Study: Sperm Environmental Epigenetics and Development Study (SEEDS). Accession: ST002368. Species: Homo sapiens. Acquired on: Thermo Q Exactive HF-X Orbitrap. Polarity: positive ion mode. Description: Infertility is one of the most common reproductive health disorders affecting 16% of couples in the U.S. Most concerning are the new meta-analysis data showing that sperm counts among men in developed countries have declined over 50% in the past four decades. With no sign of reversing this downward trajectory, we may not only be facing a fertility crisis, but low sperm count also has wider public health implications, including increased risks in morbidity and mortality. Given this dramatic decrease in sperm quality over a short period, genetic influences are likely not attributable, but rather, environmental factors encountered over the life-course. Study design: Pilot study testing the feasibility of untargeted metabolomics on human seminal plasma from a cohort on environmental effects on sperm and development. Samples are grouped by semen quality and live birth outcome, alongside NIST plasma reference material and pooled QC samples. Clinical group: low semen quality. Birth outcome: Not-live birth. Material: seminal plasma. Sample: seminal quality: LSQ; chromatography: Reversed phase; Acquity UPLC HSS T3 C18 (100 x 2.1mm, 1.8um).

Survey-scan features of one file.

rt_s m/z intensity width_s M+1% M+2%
1055 179.1044 5.6e5 102 - -
1055 113.0710 5.3e5 64 - -
1055 217.1799 5.1e5 130 - -
1055 164.1282 4.8e5 22 - -
1055 192.9753 4.7e5 14 - -
1055 151.9879 4.4e5 24 - -
1055 217.0683 4.3e5 27 - -
1055 214.0130 4.2e5 18 - -
1055 109.1013 4.2e5 24 - -
1055 186.1182 4.2e5 21 - -
1055 245.0784 3.6e5 8 - -
1057 181.0496 2.7e6 16 - -
1057 167.1044 6.2e5 135 - -
1057 356.2068 5.5e5 54 - -
1057 241.1409 5.1e5 93 - -
1057 154.1228 5.0e5 94 - -
1057 261.1097 4.7e5 95 - -
1057 156.0015 4.6e5 6 - -
1057 141.0312 4.6e5 62 - -
1057 159.0629 4.5e5 24 - -
1057 162.0599 4.3e5 13 - -
1057 184.9512 4.2e5 24 - -
1057 74.0682 4.2e5 46 - -
1057 130.1228 3.8e5 10 - -
1057 119.1199 3.5e5 11 - -
1060 199.1805 5.8e5 197 - -
1060 221.0117 4.3e5 19 - -
1062 167.9879 7.3e6 17 - -
1062 447.3449 2.7e6 14 32 -
1062 87.0814 1.2e6 8 - -
1062 152.0684 4.4e5 14 - -
1062 239.9052 3.5e5 16 - -
1063 88.9685 4.1e5 17 - -
1065 670.6117 1.8e6 8 50 -
1067 213.1461 6.3e5 160 - -
1067 127.0752 4.4e5 19 - -
1067 114.0663 4.2e5 13 - -
1067 172.1026 4.1e5 13 - -
1067 228.9835 3.8e5 14 - -
1067 155.1053 3.6e5 8 - -
1067 158.9984 3.5e5 14 - -
1070 104.0707 4.4e5 56 - -
1070 255.1201 4.1e5 11 - -
1070 300.2170 3.8e5 11 - -
1070 232.1543 3.8e5 11 - -
1070 124.0952 3.6e5 11 - -
1071 380.7498 4.3e6 5 - -
1071 184.0735 3.7e6 5 - -
1073 379.2507 3.1e6 5 - -
1073 166.9716 6.6e5 46 - -
1075 165.0058 5.5e5 73 - -
1076 619.5277 1.8e6 6 - -
1076 150.9701 1.1e6 19 - -
1076 120.9769 8.9e5 84 - -
1076 186.1183 4.2e5 10 - -
1078 815.7013 2.5e6 10 57 -
1078 166.9807 1.7e6 29 - -
1078 837.6830 1.2e6 6 - -
1078 107.9617 5.6e5 97 - -
1078 162.1278 4.6e5 78 - -
1078 141.0312 3.7e5 10 - -
1079 186.0156 4.6e5 22 - -
1083 166.9918 7.9e5 38 - -
1083 146.1177 5.9e5 73 - -
1083 236.0427 5.5e5 22 - -
1083 229.0684 4.5e5 13 - -
1083 203.9934 3.9e5 27 - -
1083 142.0864 3.7e5 21 - -
1084 203.9440 5.5e5 30 - -
1084 158.0965 5.1e5 67 - -
1084 261.1097 4.5e5 13 - -
1086 267.0326 5.8e5 113 - -
1086 207.0163 5.7e5 87 - -
1086 325.9839 5.5e5 8 - -
1086 245.0996 5.3e5 67 - -
1086 393.2095 5.0e5 51 - -
1086 235.9701 4.6e5 18 - -
1086 245.0116 4.3e5 10 - -
1086 245.0785 4.1e5 11 - -
1086 203.0527 4.1e5 11 - -
1087 123.9931 1.3e7 35 - -
1087 209.0094 6.3e5 94 - -
1087 901.7274 5.7e5 14 - -
1087 229.1047 5.2e5 25 - -
1087 145.0473 5.1e5 11 - -
1087 216.9228 5.0e5 38 - -
1087 141.0911 4.4e5 18 - -
1087 88.0394 4.0e5 14 - -
1089 167.9785 1.4e6 103 - -
1089 134.1146 6.5e5 121 - -
1089 151.0731 4.5e5 10 - -
1091 174.1278 6.2e5 107 - -
1091 264.4881 5.2e5 18 - -
1091 129.1024 4.5e5 99 - -
1092 758.5705 3.7e6 6 - -
1092 228.0039 4.9e5 76 - -
1092 162.1279 4.0e5 18 - -
1094 108.0809 1.9e7 51 - -
1094 87.0816 1.2e6 22 - -
1094 138.0527 3.9e5 14 - -
1095 233.0785 6.0e5 152 - -
1095 167.9777 6.0e5 130 - -
1095 299.9775 5.4e5 49 - -
1095 134.1207 4.2e5 24 - -
1097 123.9931 1.3e7 11 - -
1097 645.5438 1.4e6 6 - -
1097 89.9511 6.3e5 153 - -
1097 147.9746 5.8e5 65 - -
1097 138.0915 4.8e5 11 - -
1097 199.0166 4.4e5 32 - -
1097 180.0283 3.9e5 13 - -
1098 167.9879 8.2e6 35 - -
1098 161.0014 6.4e5 32 - -
1098 158.9746 5.7e5 68 - -
1098 323.9514 5.1e5 32 - -
1098 155.0069 4.7e5 56 - -
1100 381.2976 1.6e6 6 - -
1100 164.9896 5.3e5 11 - -
1100 81.0529 4.7e5 14 - -
1102 99.0417 4.3e5 54 - -
1102 135.1017 4.1e5 14 - -
1103 784.5860 1.2e6 13 - -
1103 229.1047 4.8e5 11 - -
1103 184.9512 4.1e5 24 - -
1106 731.6071 5.2e6 10 49 -
1106 160.1333 6.1e5 105 - -
1108 734.5704 1.6e7 6 42 -
1108 109.1013 1.1e6 11 - -
1108 899.7112 8.4e5 27 - -
1108 184.0736 7.9e5 6 - -
1110 553.4599 2.6e6 10 40 -
1110 875.7115 1.8e6 6 55 -
1110 91.0543 1.8e6 6 - -
1110 107.0493 1.1e6 11 - -
1110 217.0684 7.8e5 40 - -
1110 225.0348 6.1e5 78 - -
1110 203.0526 5.4e5 30 - -
1110 255.1202 5.2e5 16 - -
1110 132.9780 5.0e5 22 - -
1110 316.2847 4.8e5 48 - -
1113 227.0891 5.2e5 22 - -
1113 146.1177 4.8e5 16 - -
1115 168.9859 5.0e6 8 - -
1115 139.1231 6.7e5 119 - -
1115 236.0427 5.7e5 13 - -
1115 187.0579 5.5e5 33 - -
1115 198.9731 5.3e5 13 - -
1116 760.5860 9.3e6 6 45 -
1118 123.9828 1.5e7 107 - -
1118 585.4496 7.8e6 6 - -
1118 166.8496 8.3e5 68 - -
1118 166.9921 7.7e5 16 - -
1119 223.0273 5.1e5 14 - -
1119 191.0213 4.1e5 9 - -
1121 203.9440 5.8e5 19 - -
1121 158.9984 5.1e5 30 - -
1121 245.0996 5.1e5 21 - -
1121 495.9431 5.0e5 32 - -
1122 118.9791 1.8e7 130 - -
1122 130.9796 1.7e7 102 - -
1122 123.9931 1.4e7 27 - -
1122 167.9879 9.2e6 14 - -
1122 168.9858 5.0e6 13 - -
1122 99.0417 4.7e5 9 - -
1122 272.2946 4.3e5 11 - -
1124 166.9808 2.3e6 49 - -
1124 786.6018 1.3e6 9 - -
1124 164.9805 6.3e5 129 - -
1124 199.0058 5.1e5 14 - -
1124 322.9891 4.8e5 14 - -
1124 155.0069 4.4e5 28 - -
1126 569.4547 4.4e6 6 - -
1129 338.0038 5.3e5 22 - -
1129 91.0948 5.2e5 40 - -
1130 199.0165 5.0e5 19 - -
1132 588.5332 5.3e6 6 - -
1132 122.9738 1.4e6 35 - -
1132 125.0962 5.2e5 14 - -
1132 135.1017 5.1e5 13 - -
1133 168.9765 1.0e6 73 - -
1133 849.6955 8.5e5 22 - -
1133 199.1806 6.4e5 10 - -
1133 238.0246 5.4e5 41 - -
1133 223.1305 5.2e5 20 - -
1133 97.0649 5.1e5 9 - -
1133 217.1799 4.7e5 20 - -
1135 647.4594 1.4e6 6 - -
1135 186.9820 5.6e5 11 - -
1135 267.0326 5.5e5 24 - -
1135 141.0911 5.2e5 25 - -
1137 129.1024 5.8e5 25 - -
1137 134.1207 5.5e5 8 - -
1137 179.1044 5.4e5 28 - -
1137 229.1047 5.4e5 28 - -
1137 219.1744 4.7e5 20 - -
1137 132.9832 4.5e5 10 - -
1140 316.2847 4.6e5 24 - -
1143 167.9880 1.1e7 22 - -
1143 168.9859 5.2e6 16 - -
1143 736.5436 1.5e6 6 - -
1143 167.1199 7.8e5 14 - -
1143 153.1276 5.4e5 17 - -
1143 203.9934 4.6e5 9 - -
1144 663.4545 1.8e7 6 47 -
1144 759.6384 9.7e6 6 47 -
1144 408.2821 1.6e6 6 76 -
1144 144.9589 6.2e5 87 - -
1146 781.6204 2.1e6 6 - -
1146 407.2817 1.2e6 6 - -
1146 198.9730 7.2e5 23 - -
1146 225.0348 5.8e5 17 - -
1146 104.0707 4.5e5 25 - -
1148 126.9816 5.3e5 16 - -
1148 186.0156 5.0e5 17 - -
1148 195.9832 5.0e5 12 - -
1152 177.9927 6.9e5 136 - -
1152 319.9568 5.7e5 6 - -
1152 187.0296 4.5e5 14 - -
1152 166.9448 4.4e5 8 - -
1154 167.9879 1.1e7 9 - -
1154 168.9768 1.1e6 6 - -
1154 235.9701 6.1e5 62 - -
1154 122.9568 5.9e5 39 - -
1154 257.0138 5.5e5 20 - -
1154 129.1024 4.7e5 12 - -
1155 199.0164 5.8e5 28 - -
1155 194.0323 5.8e5 9 - -
1157 195.0162 5.7e5 84 - -
1157 425.2146 5.1e5 19 - -
1157 146.1177 4.6e5 15 - -
1158 672.6272 4.1e6 9 42 -
1161 788.6171 1.5e6 8 - -
1161 98.9843 5.1e5 26 - -
